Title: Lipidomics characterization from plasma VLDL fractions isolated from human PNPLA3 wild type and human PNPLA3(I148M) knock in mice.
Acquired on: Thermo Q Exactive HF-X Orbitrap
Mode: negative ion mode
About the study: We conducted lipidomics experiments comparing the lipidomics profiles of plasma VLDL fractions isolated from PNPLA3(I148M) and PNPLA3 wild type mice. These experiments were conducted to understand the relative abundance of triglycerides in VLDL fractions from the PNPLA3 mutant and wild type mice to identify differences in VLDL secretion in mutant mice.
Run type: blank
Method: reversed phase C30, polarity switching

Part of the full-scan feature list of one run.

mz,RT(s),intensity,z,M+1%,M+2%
737.5825,1224,5.7e4,-,-,-
608.8459,1225,1.1e5,-,-,-
385.9394,1225,8.9e4,-,-,-
656.8225,1225,7.8e4,-,-,-
250.9806,1226,1.3e5,-,-,-
763.6057,1226,5.0e4,-,-,-
304.1267,1227,1.0e5,-,-,-
386.1298,1227,7.7e4,-,-,-
525.4708,1227,5.7e4,-,-,-
621.6197,1227,4.9e4,-,-,-
399.1501,1227,6.2e4,-,-,-
331.1128,1227,5.1e4,-,-,-
470.9391,1228,1.0e5,-,-,-
341.1583,1228,7.5e4,-,-,-
224.8990,1229,1.5e5,-,-,-
428.1018,1229,1.1e5,-,-,-
266.9104,1229,1.1e5,-,-,-
467.9479,1229,8.3e4,-,-,-
372.1264,1229,7.3e4,-,-,-
249.2139,1230,8.1e4,-,-,-
244.1066,1230,8.0e4,-,-,-
510.8823,1230,7.0e4,-,-,-
995.8769,1231,9.7e4,-,-,-
421.9422,1231,6.9e4,-,-,-
219.1092,1231,6.1e4,-,-,-
314.1089,1231,5.8e4,-,-,-
511.4733,1232,8.9e4,-,-,-
301.5268,1232,6.9e4,-,-,-
212.9877,1233,7.6e4,-,-,-
286.1164,1233,6.6e4,-,-,-
852.9623,1234,9.9e4,-,-,-
359.1694,1234,4.1e4,-,-,-
209.9265,1234,3.9e4,-,-,-
361.1483,1235,1.0e5,-,-,-
258.1212,1235,7.6e4,-,-,-
538.9265,1235,6.5e4,-,-,-
231.0485,1236,7.8e4,-,-,-
308.9163,1236,5.5e4,-,-,-
457.1664,1237,9.3e4,-,-,-
300.0816,1237,9.2e4,-,-,-
249.1181,1237,9.2e4,-,-,-
442.8945,1237,9.0e4,-,-,-
219.0983,1237,8.2e4,-,-,-
793.6295,1237,7.4e4,-,-,-
303.1318,1237,6.7e4,-,-,-
315.1422,1237,5.4e4,-,-,-
840.9458,1238,1.1e5,-,-,-
731.6228,1238,9.4e4,-,-,-
621.6196,1238,6.3e4,-,-,-
202.9178,1239,1.2e5,-,-,-
743.5959,1239,9.6e4,-,-,-
329.1583,1239,9.5e4,-,-,-
212.9106,1239,7.4e4,-,-,-
536.9292,1241,8.6e4,-,-,-
257.1255,1241,8.3e4,-,-,-
566.5596,1241,7.1e4,-,-,-
249.1157,1241,8.4e4,-,-,-
317.9655,1242,8.3e4,-,-,-
455.4111,1243,1.0e5,-,-,-
539.5048,1243,6.0e4,-,-,-
375.1640,1244,7.8e4,-,-,-
229.1077,1244,7.6e4,-,-,-
247.0940,1244,6.5e4,-,-,-
227.1151,1244,6.1e4,-,-,-
399.9599,1245,1.2e5,-,-,-
331.1125,1246,9.2e4,-,-,-
212.9875,1246,6.9e4,-,-,-
793.6298,1247,8.6e4,-,-,-
253.0891,1247,7.9e4,-,-,-
484.9549,1247,7.6e4,-,-,-
204.9700,1247,7.5e4,-,-,-
567.5369,1247,7.0e4,-,-,-
344.0909,1248,8.6e4,-,-,-
654.8261,1248,8.6e4,-,-,-
397.3688,1248,7.3e4,-,-,-
468.4501,1248,6.6e4,-,-,-
642.8076,1248,6.0e4,-,-,-
715.6143,1248,4.8e4,-,-,-
334.0265,1249,5.5e4,-,-,-
208.0724,1249,5.5e4,-,-,-
635.6350,1249,5.3e4,-,-,-
457.3888,1249,6.5e4,-,-,-
357.2259,1249,5.0e4,-,-,-
224.9033,1250,1.3e5,-,-,-
249.1179,1250,9.8e4,-,-,-
300.9762,1250,7.6e4,-,-,-
348.8697,1251,1.5e5,-,-,-
250.9641,1251,8.0e4,-,-,-
286.1163,1251,7.8e4,-,-,-
579.5726,1252,1.3e5,-,-,-
428.1018,1252,9.9e4,-,-,-
421.9426,1252,9.3e4,-,-,-
285.9095,1252,7.8e4,-,-,-
245.9889,1252,7.0e4,-,-,-
565.5568,1253,1.4e5,-,-,-
276.1035,1253,7.8e4,-,-,-
511.4731,1253,7.7e4,-,-,-
327.0924,1253,5.8e4,-,-,-
248.7295,1254,1.2e5,-,-,-
640.5956,1254,7.6e4,-,-,-
